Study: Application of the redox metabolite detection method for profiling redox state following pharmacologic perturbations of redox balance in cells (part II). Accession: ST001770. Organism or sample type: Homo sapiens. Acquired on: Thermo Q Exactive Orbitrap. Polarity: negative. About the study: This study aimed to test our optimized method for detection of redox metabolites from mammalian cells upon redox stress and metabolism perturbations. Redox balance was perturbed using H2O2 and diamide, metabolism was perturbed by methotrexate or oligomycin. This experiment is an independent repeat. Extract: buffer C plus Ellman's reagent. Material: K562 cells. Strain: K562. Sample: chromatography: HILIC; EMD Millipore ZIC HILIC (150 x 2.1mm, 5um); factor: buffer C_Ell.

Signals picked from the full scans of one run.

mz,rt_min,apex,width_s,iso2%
116.960,5.91,7.5e4,9,-
340.204,5.91,5.9e4,13,-
262.098,5.91,5.9e4,11,-
112.988,5.94,3.0e5,9,-
263.095,5.94,2.0e5,10,-
395.001,5.94,1.1e5,9,-
90.971,5.94,1.1e5,28,-
105.019,5.94,8.8e4,28,-
208.986,5.94,7.2e4,24,-
242.104,5.94,7.1e4,10,-
218.104,5.94,6.7e4,22,-
261.062,5.94,6.6e4,13,-
351.979,5.94,6.1e4,6,-
606.960,5.94,5.8e4,43,-
143.108,5.98,6.5e5,37,-
89.034,5.98,1.3e5,11,-
365.091,5.98,1.2e5,11,-
265.057,5.98,1.0e5,9,-
166.023,5.98,8.8e4,28,-
187.098,5.98,6.7e4,30,-
114.056,5.98,6.2e4,26,-
225.065,6.02,4.1e5,19,-
322.060,6.02,1.7e5,11,-
525.119,6.02,1.5e5,14,-
355.053,6.02,1.1e5,28,-
174.077,6.02,9.2e4,24,-
612.949,6.02,7.9e4,15,-
235.040,6.02,7.3e4,14,-
430.157,6.02,6.8e4,16,-
105.046,6.02,6.6e4,26,-
223.029,6.02,5.8e4,20,-
135.045,6.02,5.8e4,9,-
222.982,6.02,5.8e4,13,-
131.024,6.02,5.7e4,22,-
226.997,6.04,6.2e5,23,37
111.009,6.05,1.0e6,15,-
85.030,6.05,6.8e5,59,-
121.030,6.05,5.6e5,82,-
177.041,6.05,2.0e5,39,-
185.112,6.05,9.3e4,35,-
103.999,6.05,8.9e4,32,-
88.004,6.05,7.9e4,26,-
89.035,6.05,7.0e4,9,-
226.018,6.05,6.7e4,11,-
212.003,6.05,6.5e4,22,-
376.046,6.05,6.4e4,13,-
335.148,6.05,6.3e4,10,-
337.042,6.05,5.7e4,18,-
320.081,6.05,5.6e4,10,-
347.026,6.09,9.4e5,14,3
190.036,6.09,6.5e5,28,-
340.072,6.09,2.8e5,13,-
429.153,6.09,2.7e5,17,-
365.037,6.09,2.3e5,17,-
364.053,6.09,1.7e5,15,-
643.022,6.09,1.4e5,14,23
399.082,6.09,1.2e5,15,-
115.004,6.09,1.2e5,26,-
124.988,6.09,1.1e5,22,-
239.078,6.09,9.4e4,29,-
188.037,6.09,8.7e4,19,-
394.931,6.09,8.2e4,4,-
221.105,6.09,8.2e4,18,-
204.080,6.09,7.9e4,11,-
287.008,6.09,7.3e4,20,-
415.010,6.09,7.3e4,16,-
856.889,6.09,6.5e4,17,-
374.116,6.09,6.3e4,11,-
114.020,6.09,6.2e4,13,-
137.036,6.09,6.1e4,17,-
550.106,6.11,6.1e4,13,-
214.120,6.13,5.3e5,19,-
102.020,6.13,2.3e5,24,-
116.051,6.13,1.5e5,17,-
567.973,6.13,1.2e5,22,-
100.040,6.13,1.1e5,19,-
377.100,6.13,6.7e4,13,-
321.047,6.13,5.7e4,22,-
233.031,6.16,8.4e5,32,-
154.058,6.16,3.2e5,17,-
401.058,6.16,1.4e5,12,-
194.991,6.16,9.9e4,24,-
154.015,6.16,7.9e4,24,-
175.014,6.16,6.4e4,15,-
395.001,6.16,6.1e4,11,-
290.945,6.16,6.0e4,12,-
148.034,6.16,5.7e4,20,-
390.038,6.16,5.7e4,14,-
608.976,6.18,1.2e5,22,-
354.108,6.20,2.5e5,16,-
324.034,6.20,2.4e5,17,-
280.044,6.20,1.3e5,18,-
250.034,6.20,9.3e4,19,-
272.026,6.20,9.1e4,19,-
505.133,6.20,9.0e4,12,-
288.061,6.20,7.9e4,16,-
475.059,6.20,6.7e4,14,-
185.155,6.20,6.7e4,15,-
190.010,6.23,1.1e5,17,-
250.145,6.23,8.1e4,29,-
